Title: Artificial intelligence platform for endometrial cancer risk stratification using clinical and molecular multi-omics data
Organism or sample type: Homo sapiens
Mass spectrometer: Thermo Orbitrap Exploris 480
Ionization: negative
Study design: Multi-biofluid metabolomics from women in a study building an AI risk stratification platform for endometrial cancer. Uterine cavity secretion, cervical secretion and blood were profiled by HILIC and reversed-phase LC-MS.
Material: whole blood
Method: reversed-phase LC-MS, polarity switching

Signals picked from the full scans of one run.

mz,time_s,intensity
362.981,64,1.7e6
701.015,64,1.7e6
100.023,64,8.9e5
835.023,64,8.2e5
306.027,64,7.4e5
123.545,64,4.3e6
388.977,64,3.2e6
619.012,64,2.3e6
499.040,64,1.7e6
634.986,64,1.1e6
538.013,64,8.6e5
755.023,64,6.7e5
390.975,64,6.3e5
280.979,65,1.4e6
291.123,65,6.8e5
460.958,65,5.8e5
758.973,65,5.4e5
352.997,65,3.2e6
690.082,65,7.7e5
351.997,65,7.6e5
378.956,65,6.3e5
540.102,65,6.0e5
545.028,65,5.7e5
488.110,65,5.6e5
510.105,66,8.9e5
581.043,66,7.2e5
526.080,66,6.6e5
116.972,67,5.0e6
403.000,67,1.8e6
356.993,67,1.3e6
551.031,67,1.2e6
716.988,67,8.3e5
633.036,67,6.7e5
324.104,67,6.4e5
243.097,67,6.3e5
692.944,67,5.9e5
469.027,68,2.1e6
276.991,68,1.3e6
101.002,68,1.2e6
783.018,68,6.8e5
